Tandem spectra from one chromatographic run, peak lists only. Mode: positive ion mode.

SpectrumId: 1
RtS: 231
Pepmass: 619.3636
# m/z (Th) | INTENSITY
583.321 | 27
520.302 | 20
457.255 | 29
358.204 | 21
345.187 | 28
344.177 | 93
342.175 | 28
341.177 | 23
326.163 | 30
312.225 | 33
263.143 | 21
245.115 | 62
230.154 | 24
230.119 | 22
229.155 | 100
217.131 | 36
215.140 | 40
213.162 | 35
199.108 | 56
184.072 | 18
183.150 | 23
110.074 | 31
$$$$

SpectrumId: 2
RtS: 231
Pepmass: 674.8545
# m/z (Th) | INTENSITY
536.305 | 25
478.280 | 25
478.246 | 21
469.239 | 26
447.175 | 24
379.186 | 23
360.188 | 24
351.208 | 54
344.183 | 34
284.142 | 22
267.109 | 25
251.153 | 25
246.121 | 25
245.115 | 69
244.133 | 67
230.157 | 38
230.114 | 100
229.153 | 74
211.148 | 24
199.105 | 24
183.147 | 46
116.070 | 22
$$$$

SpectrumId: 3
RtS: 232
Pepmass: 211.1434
# m/z (Th) | INTENSITY
211.140 | 100
183.150 | 40
169.168 | 11
155.157 | 8
86.095 | 9
$$$$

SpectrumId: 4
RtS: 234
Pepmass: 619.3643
# m/z (Th) | INTENSITY
584.336 | 15
583.313 | 29
455.257 | 28
425.216 | 14
364.122 | 15
345.187 | 43
344.176 | 100
342.177 | 24
326.202 | 13
312.224 | 54
245.128 | 16
245.104 | 13
229.159 | 13
229.112 | 15
229.092 | 14
227.100 | 30
217.141 | 22
213.160 | 61
200.111 | 17
199.105 | 19
185.162 | 29
118.088 | 17
$$$$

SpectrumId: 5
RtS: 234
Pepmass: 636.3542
# m/z (Th) | INTENSITY
491.261 | 47
455.268 | 34
427.255 | 29
412.226 | 27
357.224 | 27
344.185 | 61
342.179 | 31
326.201 | 31
283.102 | 30
266.143 | 26
265.151 | 36
263.133 | 38
247.124 | 29
245.118 | 100
230.110 | 26
229.155 | 98
229.096 | 26
227.113 | 26
215.136 | 49
199.127 | 26
166.084 | 34
133.062 | 33
$$$$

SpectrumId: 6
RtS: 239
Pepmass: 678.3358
# m/z (Th) | INTENSITY
678.327 | 84
675.447 | 16
563.279 | 32
453.216 | 16
450.189 | 17
383.238 | 15
353.126 | 21
344.189 | 21
326.203 | 36
326.139 | 29
325.140 | 100
325.086 | 16
258.064 | 29
245.115 | 33
240.044 | 36
230.109 | 22
229.155 | 63
227.100 | 16
211.144 | 45
183.162 | 16
183.142 | 26
116.071 | 22
$$$$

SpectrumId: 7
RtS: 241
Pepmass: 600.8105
# m/z (Th) | INTENSITY
574.292 | 17
538.335 | 11
512.299 | 11
472.247 | 10
411.218 | 35
383.230 | 38
383.179 | 16
337.219 | 11
286.182 | 14
256.126 | 10
252.136 | 12
230.161 | 24
230.093 | 10
229.154 | 100
229.084 | 11
228.160 | 10
227.108 | 10
217.143 | 16
217.124 | 16
183.146 | 12
160.086 | 11
155.080 | 21
$$$$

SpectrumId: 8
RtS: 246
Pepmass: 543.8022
# m/z (Th) | INTENSITY
533.239 | 6
429.728 | 7
392.168 | 13
366.661 | 6
365.169 | 8
326.210 | 12
283.104 | 10
263.110 | 7
261.134 | 9
245.128 | 8
243.141 | 10
233.134 | 11
230.154 | 6
229.152 | 35
227.115 | 7
218.094 | 10
217.103 | 12
215.138 | 13
211.143 | 7
191.113 | 7
118.078 | 9
116.071 | 100
$$$$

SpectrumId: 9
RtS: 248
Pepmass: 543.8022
# m/z (Th) | INTENSITY
477.242 | 9
424.475 | 6
392.173 | 6
380.153 | 6
365.155 | 8
358.190 | 6
337.170 | 6
326.202 | 9
283.103 | 9
261.130 | 10
245.115 | 7
244.098 | 7
233.138 | 13
229.157 | 19
227.114 | 10
218.093 | 7
217.113 | 5
211.140 | 7
183.148 | 8
156.084 | 8
121.051 | 6
116.070 | 100
$$$$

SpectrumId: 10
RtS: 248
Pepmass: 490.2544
# m/z (Th) | INTENSITY
488.233 | 16
422.276 | 15
395.111 | 11
370.163 | 11
364.171 | 10
358.178 | 10
356.187 | 10
351.143 | 10
346.191 | 11
330.087 | 12
326.220 | 10
324.001 | 15
311.149 | 10
283.099 | 11
272.014 | 10
230.169 | 12
229.155 | 100
183.147 | 10
176.994 | 11
148.076 | 12
133.091 | 14
120.068 | 11
$$$$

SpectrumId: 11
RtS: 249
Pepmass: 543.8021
# m/z (Th) | INTENSITY
505.260 | 12
470.143 | 9
458.247 | 9
342.176 | 16
312.151 | 15
261.168 | 9
255.109 | 13
244.132 | 20
233.149 | 12
229.155 | 46
229.115 | 11
228.099 | 10
227.095 | 10
227.033 | 10
218.091 | 9
213.154 | 17
185.161 | 10
184.148 | 10
183.144 | 13
130.078 | 10
120.060 | 11
116.071 | 100
$$$$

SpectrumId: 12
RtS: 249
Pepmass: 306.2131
# m/z (Th) | INTENSITY
306.212 | 100
304.148 | 5
304.109 | 3
278.222 | 19
261.094 | 4
242.066 | 4
194.138 | 8
194.098 | 5
182.126 | 5
180.041 | 3
173.095 | 6
171.014 | 4
168.159 | 4
165.136 | 6
137.073 | 9
$$$$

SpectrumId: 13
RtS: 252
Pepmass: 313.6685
# m/z (Th) | INTENSITY
312.082 | 14
302.124 | 34
301.114 | 26
295.229 | 20
277.220 | 17
277.178 | 17
273.130 | 100
267.149 | 39
259.193 | 14
224.177 | 19
221.139 | 18
212.138 | 22
200.164 | 94
198.154 | 15
196.114 | 14
194.100 | 20
163.118 | 21
157.086 | 27
123.077 | 27
116.074 | 58
90.018 | 16
86.094 | 17
$$$$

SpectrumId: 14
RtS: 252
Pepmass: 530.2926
# m/z (Th) | INTENSITY
530.292 | 39
528.318 | 17
511.290 | 14
404.953 | 13
397.244 | 12
376.222 | 26
328.212 | 14
328.183 | 13
308.138 | 16
303.163 | 22
285.143 | 11
281.186 | 17
254.207 | 14
245.131 | 15
231.125 | 12
230.160 | 17
229.157 | 100
221.141 | 12
215.137 | 12
186.148 | 13
127.089 | 13
116.068 | 27
$$$$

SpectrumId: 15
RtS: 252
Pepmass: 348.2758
# m/z (Th) | INTENSITY
326.124 | 12
295.218 | 11
278.215 | 16
277.147 | 10
273.093 | 9
257.161 | 9
256.053 | 10
247.016 | 11
234.143 | 100
218.119 | 22
218.099 | 10
208.133 | 12
207.053 | 15
205.100 | 11
199.159 | 16
197.102 | 11
195.137 | 11
166.079 | 11
121.101 | 16
107.085 | 14
99.081 | 15
97.054 | 11
$$$$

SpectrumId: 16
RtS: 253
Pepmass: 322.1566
# m/z (Th) | INTENSITY
322.157 | 100
277.114 | 13
276.103 | 4
275.164 | 6
275.139 | 8
274.160 | 35
263.144 | 6
261.139 | 11
229.151 | 7
223.085 | 5
219.123 | 8
218.124 | 41
217.121 | 7
208.134 | 6
190.099 | 6
189.099 | 11
188.082 | 10
168.087 | 6
116.069 | 18
$$$$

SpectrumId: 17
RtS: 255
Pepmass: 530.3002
# m/z (Th) | INTENSITY
530.298 | 83
528.283 | 18
528.146 | 12
430.203 | 12
396.708 | 13
376.222 | 16
364.146 | 12
305.215 | 13
302.160 | 12
274.083 | 14
263.132 | 14
255.148 | 11
230.155 | 21
230.107 | 13
229.154 | 100
220.136 | 11
205.083 | 14
196.079 | 11
186.114 | 12
178.107 | 18
173.087 | 13
169.107 | 15
$$$$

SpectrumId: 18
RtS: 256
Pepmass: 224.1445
# m/z (Th) | INTENSITY
207.135 | 11
207.075 | 13
206.114 | 12
202.144 | 13
201.128 | 100
201.090 | 14
185.131 | 16
169.085 | 8
139.093 | 8
136.932 | 9
133.070 | 18
115.056 | 12
$$$$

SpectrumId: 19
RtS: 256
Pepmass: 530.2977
# m/z (Th) | INTENSITY
530.302 | 81
528.294 | 25
528.242 | 16
376.211 | 16
352.200 | 17
304.099 | 14
299.126 | 19
284.146 | 12
274.137 | 12
272.138 | 12
271.144 | 12
231.127 | 12
230.150 | 22
229.157 | 100
229.116 | 25
217.132 | 12
199.093 | 13
155.082 | 14
147.076 | 15
120.082 | 15
116.066 | 17
115.090 | 14
$$$$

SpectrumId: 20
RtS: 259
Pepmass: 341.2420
# m/z (Th) | INTENSITY
324.220 | 20
323.229 | 30
299.241 | 49
280.136 | 16
279.074 | 18
266.129 | 14
262.133 | 19
253.100 | 17
243.133 | 38
243.112 | 30
236.203 | 100
221.100 | 23
213.121 | 26
213.084 | 21
190.054 | 22
189.126 | 49
172.109 | 20
169.135 | 24
147.078 | 23
132.090 | 19
129.049 | 20
110.050 | 33
$$$$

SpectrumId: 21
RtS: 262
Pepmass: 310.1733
# m/z (Th) | INTENSITY
310.173 | 100
301.105 | 8
282.162 | 19
275.259 | 10
273.158 | 12
265.172 | 14
264.164 | 61
263.120 | 15
251.119 | 11
244.157 | 4
222.129 | 19
221.111 | 12
215.077 | 15
193.090 | 41
192.109 | 20
188.030 | 15
183.116 | 18
175.135 | 22
165.095 | 28
164.108 | 30
109.100 | 21
$$$$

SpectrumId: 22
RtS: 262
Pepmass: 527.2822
# m/z (Th) | INTENSITY
527.283 | 13
399.128 | 11
398.163 | 10
341.177 | 9
302.111 | 9
300.139 | 19
299.137 | 97
297.136 | 18
294.196 | 9
271.139 | 10
236.122 | 11
230.161 | 9
229.154 | 53
229.127 | 11
213.108 | 13
201.062 | 9
201.050 | 11
200.070 | 100
199.110 | 21
170.063 | 10
151.111 | 12
120.081 | 9
$$$$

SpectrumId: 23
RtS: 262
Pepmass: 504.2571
# m/z (Th) | INTENSITY
404.253 | 19
386.180 | 20
381.329 | 16
373.178 | 23
353.191 | 15
313.025 | 22
299.110 | 17
294.181 | 19
249.061 | 15
242.081 | 15
241.159 | 22
239.067 | 14
235.153 | 15
230.161 | 42
229.154 | 100
226.124 | 21
220.186 | 27
217.116 | 29
209.134 | 17
174.117 | 19
167.113 | 17
116.068 | 23
$$$$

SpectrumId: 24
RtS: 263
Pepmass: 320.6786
# m/z (Th) | INTENSITY
319.046 | 6
318.077 | 7
315.146 | 100
287.157 | 24
234.148 | 15
220.068 | 18
211.148 | 24
187.090 | 12
170.044 | 12
146.116 | 15
117.077 | 11
116.072 | 44
$$$$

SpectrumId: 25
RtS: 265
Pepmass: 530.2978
# m/z (Th) | INTENSITY
527.314 | 14
429.133 | 16
398.163 | 31
397.212 | 26
263.135 | 19
255.112 | 17
251.112 | 14
251.059 | 16
242.059 | 27
235.149 | 18
230.148 | 14
230.104 | 16
229.149 | 100
215.137 | 17
203.071 | 16
187.070 | 16
166.057 | 14
164.112 | 19
156.099 | 16
127.075 | 18
116.074 | 51
86.097 | 26
$$$$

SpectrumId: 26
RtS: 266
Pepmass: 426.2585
# m/z (Th) | INTENSITY
424.231 | 36
424.104 | 12
386.116 | 14
378.240 | 16
334.241 | 24
324.153 | 15
312.664 | 24
310.183 | 22
270.171 | 15
244.091 | 17
230.163 | 18
229.157 | 16
220.084 | 15
216.148 | 14
215.140 | 100
176.085 | 17
171.088 | 13
169.143 | 18
167.116 | 16
166.090 | 14
120.068 | 14
105.072 | 15
$$$$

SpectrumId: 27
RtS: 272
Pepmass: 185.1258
# m/z (Th) | INTENSITY
179.961 | 58
170.067 | 100
166.099 | 48
140.108 | 54
109.961 | 79
$$$$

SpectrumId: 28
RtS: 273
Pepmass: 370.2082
# m/z (Th) | INTENSITY
366.158 | 6
311.167 | 6
308.198 | 7
302.121 | 14
301.129 | 81
275.126 | 6
274.140 | 16
274.108 | 6
273.134 | 100
243.137 | 5
238.101 | 6
230.157 | 8
229.152 | 69
229.124 | 27
206.056 | 10
188.045 | 6
183.149 | 24
178.056 | 5
160.049 | 7
160.027 | 5
132.103 | 7
132.078 | 5
$$$$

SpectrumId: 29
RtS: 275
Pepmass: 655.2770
# m/z (Th) | INTENSITY
655.276 | 100
652.398 | 2
597.268 | 8
596.261 | 13
583.261 | 1
582.256 | 2
581.228 | 1
539.258 | 2
538.255 | 1
538.240 | 2
537.249 | 5
530.170 | 1
524.235 | 4
523.229 | 3
522.222 | 1
478.234 | 4
464.226 | 3
326.215 | 1
301.169 | 1
245.113 | 2
244.130 | 2
136.077 | 1
$$$$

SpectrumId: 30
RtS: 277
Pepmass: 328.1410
# m/z (Th) | INTENSITY
328.141 | 100
326.191 | 49
310.133 | 44
298.120 | 76
275.220 | 22
269.134 | 21
268.115 | 23
263.017 | 22
259.121 | 25
257.116 | 20
252.099 | 25
244.135 | 48
238.106 | 27
232.111 | 20
229.099 | 33
228.095 | 20
222.089 | 20
213.155 | 38
208.099 | 38
185.165 | 29
169.130 | 33
116.076 | 22
$$$$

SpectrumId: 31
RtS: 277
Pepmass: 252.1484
# m/z (Th) | INTENSITY
252.148 | 100
249.108 | 8
233.094 | 11
207.072 | 9
197.120 | 3
135.087 | 8
129.102 | 15
120.080 | 12
117.062 | 10
$$$$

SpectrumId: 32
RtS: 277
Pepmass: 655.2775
# m/z (Th) | INTENSITY
655.268 | 100
653.409 | 8
652.417 | 6
621.341 | 4
597.263 | 10
596.274 | 16
551.266 | 5
538.246 | 10
537.241 | 14
524.252 | 7
523.236 | 7
492.259 | 4
465.212 | 5
463.222 | 7
456.692 | 4
441.158 | 5
244.134 | 15
235.171 | 4
230.106 | 4
229.156 | 5
169.132 | 4
116.064 | 5
$$$$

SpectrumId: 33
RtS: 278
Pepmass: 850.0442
# m/z (Th) | INTENSITY
850.056 | 39
810.006 | 5
808.982 | 15
808.898 | 5
808.004 | 100
807.835 | 5
695.965 | 4
672.239 | 8
635.980 | 5
603.185 | 4
581.283 | 5
563.955 | 5
561.978 | 5
543.949 | 6
359.952 | 6
299.925 | 5
297.927 | 5
244.134 | 8
242.023 | 5
230.111 | 5
183.148 | 4
175.990 | 4
$$$$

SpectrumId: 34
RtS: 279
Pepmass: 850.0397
# m/z (Th) | INTENSITY
808.999 | 12
808.001 | 100
695.971 | 11
676.997 | 6
675.967 | 28
583.973 | 8
543.974 | 7
495.961 | 5
451.946 | 10
435.956 | 6
341.163 | 5
337.940 | 7
319.924 | 6
317.944 | 7
299.912 | 7
274.090 | 5
271.151 | 5
238.932 | 5
236.953 | 5
230.065 | 6
229.163 | 5
218.126 | 5
$$$$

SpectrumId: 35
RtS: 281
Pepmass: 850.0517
# m/z (Th) | INTENSITY
850.042 | 43
828.445 | 7
809.993 | 9
809.005 | 17
808.001 | 100
679.804 | 9
675.975 | 15
563.962 | 8
543.948 | 11
503.224 | 7
471.151 | 8
411.965 | 7
319.944 | 8
299.932 | 13
289.949 | 10
262.923 | 9
259.050 | 7
254.973 | 8
243.101 | 8
240.080 | 8
238.119 | 8
207.087 | 10
$$$$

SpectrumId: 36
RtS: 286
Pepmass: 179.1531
# m/z (Th) | INTENSITY
179.154 | 100
165.138 | 7
$$$$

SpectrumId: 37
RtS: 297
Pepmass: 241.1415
# m/z (Th) | INTENSITY
225.072 | 6
219.167 | 6
202.041 | 5
200.125 | 7
185.084 | 6
182.126 | 30
182.107 | 8
181.120 | 100
155.070 | 12
131.966 | 5
127.074 | 8
127.061 | 7
87.085 | 23
$$$$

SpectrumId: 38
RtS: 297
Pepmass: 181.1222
# m/z (Th) | INTENSITY
181.122 | 100
164.094 | 5
157.959 | 6
153.137 | 7
120.082 | 9
111.086 | 11
93.074 | 12
$$$$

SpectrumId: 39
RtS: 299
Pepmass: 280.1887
# m/z (Th) | INTENSITY
278.156 | 81
233.102 | 86
204.143 | 29
149.027 | 83
91.051 | 100
$$$$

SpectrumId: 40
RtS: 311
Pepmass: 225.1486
# m/z (Th) | INTENSITY
206.201 | 82
201.075 | 100
197.118 | 78
195.963 | 50
190.968 | 70
$$$$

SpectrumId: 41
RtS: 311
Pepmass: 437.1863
# m/z (Th) | INTENSITY
437.188 | 100
395.051 | 5
391.203 | 12
361.207 | 8
307.884 | 4
297.078 | 6
247.169 | 6
242.137 | 12
239.161 | 4
227.142 | 6
211.141 | 10
200.068 | 10
187.136 | 12
186.173 | 14
161.136 | 10
157.117 | 14
$$$$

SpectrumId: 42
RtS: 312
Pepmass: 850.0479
# m/z (Th) | INTENSITY
850.053 | 7
809.013 | 6
808.002 | 17
675.970 | 4
439.198 | 3
438.196 | 24
437.194 | 100
434.241 | 2
433.244 | 8
432.226 | 9
431.943 | 2
417.221 | 4
417.158 | 2
416.210 | 17
415.210 | 26
295.133 | 2
282.139 | 3
281.135 | 6
135.083 | 5
120.089 | 2
119.085 | 14
99.050 | 2
$$$$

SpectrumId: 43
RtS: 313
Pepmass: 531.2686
# m/z (Th) | INTENSITY
531.269 | 10
437.193 | 8
416.182 | 10
412.264 | 6
411.175 | 6
401.184 | 13
398.222 | 13
361.170 | 7
331.160 | 8
304.154 | 7
263.111 | 9
229.151 | 9
228.170 | 6
227.107 | 11
217.081 | 12
207.086 | 7
119.087 | 100
119.064 | 13
118.089 | 8
116.062 | 8
99.040 | 6
93.078 | 11
$$$$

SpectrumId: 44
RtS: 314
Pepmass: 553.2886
# m/z (Th) | INTENSITY
415.204 | 79
392.999 | 19
371.097 | 14
330.176 | 15
326.208 | 25
326.112 | 16
306.933 | 15
303.073 | 18
281.135 | 28
263.079 | 15
244.126 | 14
233.124 | 16
230.114 | 31
139.087 | 100
135.075 | 21
135.060 | 16
121.079 | 19
120.091 | 32
119.086 | 39
119.064 | 14
116.071 | 14
107.085 | 17
$$$$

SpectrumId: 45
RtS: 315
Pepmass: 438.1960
# m/z (Th) | INTENSITY
438.200 | 100
436.041 | 12
428.213 | 10
415.258 | 21
398.068 | 17
350.171 | 15
348.172 | 13
347.241 | 17
340.239 | 14
282.217 | 16
252.266 | 6
211.142 | 19
211.120 | 20
207.980 | 31
180.998 | 15
169.160 | 26
113.032 | 25
$$$$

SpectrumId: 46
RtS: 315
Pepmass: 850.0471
# m/z (Th) | INTENSITY
850.045 | 46
808.998 | 23
808.003 | 100
807.924 | 20
807.875 | 19
703.032 | 9
675.967 | 14
675.889 | 10
603.067 | 9
563.945 | 12
543.959 | 12
543.786 | 11
438.210 | 12
437.196 | 29
432.241 | 8
341.224 | 13
319.937 | 10
288.002 | 8
228.900 | 9
155.085 | 8
135.089 | 9
120.081 | 12
$$$$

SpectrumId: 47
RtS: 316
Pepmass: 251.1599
# m/z (Th) | INTENSITY
249.128 | 69
246.822 | 37
213.107 | 100
195.112 | 61
193.021 | 85
$$$$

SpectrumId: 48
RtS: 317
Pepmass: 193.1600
# m/z (Th) | INTENSITY
193.471 | 4
193.168 | 100
193.122 | 37
192.130 | 10
$$$$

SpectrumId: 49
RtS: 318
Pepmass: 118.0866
# m/z (Th) | INTENSITY
118.121 | 11
118.086 | 100
117.111 | 10
$$$$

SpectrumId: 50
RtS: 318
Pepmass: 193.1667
# m/z (Th) | INTENSITY
193.171 | 100
166.072 | 17
137.104 | 27
$$$$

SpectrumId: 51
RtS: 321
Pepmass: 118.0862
# m/z (Th) | INTENSITY
118.086 | 100
118.065 | 14
$$$$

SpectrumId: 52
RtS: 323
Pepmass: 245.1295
# m/z (Th) | INTENSITY
245.133 | 100
122.996 | 23
$$$$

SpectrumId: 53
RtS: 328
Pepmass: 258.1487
# m/z (Th) | INTENSITY
258.152 | 100
252.046 | 5
221.184 | 6
212.117 | 14
212.091 | 11
202.087 | 14
197.175 | 9
197.088 | 8
171.038 | 7
170.098 | 9
158.073 | 8
154.151 | 6
$$$$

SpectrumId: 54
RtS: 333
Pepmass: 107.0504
# m/z (Th) | INTENSITY
107.050 | 100
107.031 | 13
$$$$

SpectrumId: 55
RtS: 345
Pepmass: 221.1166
# m/z (Th) | INTENSITY
203.110 | 35
201.004 | 36
194.126 | 39
193.121 | 100
179.103 | 27
175.115 | 46
172.112 | 31
169.004 | 16
165.051 | 72
137.064 | 30
$$$$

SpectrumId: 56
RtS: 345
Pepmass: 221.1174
# m/z (Th) | INTENSITY
221.120 | 100
193.123 | 20
165.060 | 11
165.046 | 11
137.060 | 11
137.039 | 10
125.057 | 13
105.061 | 8
$$$$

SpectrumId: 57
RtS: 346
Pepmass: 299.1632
# m/z (Th) | INTENSITY
282.278 | 43
279.238 | 44
275.263 | 38
266.983 | 20
257.241 | 100
239.238 | 51
235.047 | 23
221.032 | 48
$$$$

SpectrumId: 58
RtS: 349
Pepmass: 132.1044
# m/z (Th) | INTENSITY
132.102 | 100
86.095 | 25
86.039 | 15
$$$$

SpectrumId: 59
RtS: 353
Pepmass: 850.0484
# m/z (Th) | INTENSITY
850.056 | 49
809.010 | 24
808.000 | 100
807.806 | 8
753.072 | 7
752.318 | 8
584.966 | 8
537.366 | 7
451.944 | 9
433.256 | 9
431.957 | 8
431.930 | 8
349.217 | 7
337.892 | 9
333.180 | 7
318.858 | 9
307.111 | 15
299.918 | 8
297.929 | 9
276.977 | 8
228.156 | 7
129.108 | 12
$$$$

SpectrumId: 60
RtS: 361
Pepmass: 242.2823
# m/z (Th) | INTENSITY
242.280 | 100
178.960 | 4
164.119 | 7
$$$$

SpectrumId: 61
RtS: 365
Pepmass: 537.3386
# m/z (Th) | INTENSITY
537.343 | 100
534.459 | 4
534.375 | 4
534.274 | 5
518.360 | 6
513.189 | 4
487.778 | 5
455.920 | 7
433.766 | 6
405.254 | 4
301.718 | 3
299.068 | 7
245.073 | 7
243.281 | 6
233.140 | 6
229.123 | 7
199.048 | 10
173.135 | 6
121.078 | 8
$$$$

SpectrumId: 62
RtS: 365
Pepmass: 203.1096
# m/z (Th) | INTENSITY
185.153 | 9
175.065 | 9
166.974 | 2
162.102 | 6
161.096 | 100
161.066 | 10
146.070 | 11
133.099 | 5
$$$$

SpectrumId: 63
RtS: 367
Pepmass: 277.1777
# m/z (Th) | INTENSITY
275.237 | 39
235.171 | 73
235.139 | 29
233.129 | 37
221.115 | 100
213.170 | 38
197.124 | 25
193.916 | 37
189.130 | 30
179.106 | 10
178.095 | 21
159.106 | 27
137.060 | 31
$$$$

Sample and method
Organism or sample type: Staphylococcus cohnii
MS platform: maXis
Study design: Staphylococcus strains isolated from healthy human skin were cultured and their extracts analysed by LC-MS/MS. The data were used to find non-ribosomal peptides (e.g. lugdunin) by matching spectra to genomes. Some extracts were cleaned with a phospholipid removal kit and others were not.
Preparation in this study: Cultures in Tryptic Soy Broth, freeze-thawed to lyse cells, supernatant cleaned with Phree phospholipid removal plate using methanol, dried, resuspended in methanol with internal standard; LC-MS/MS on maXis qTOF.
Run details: extract: methanol; setting: healthy human skin isolate; medium: Tryptic Soy Broth; material: bacterial culture supernatant extract
Title: Staphylococcus healthy skin isolates
Accession: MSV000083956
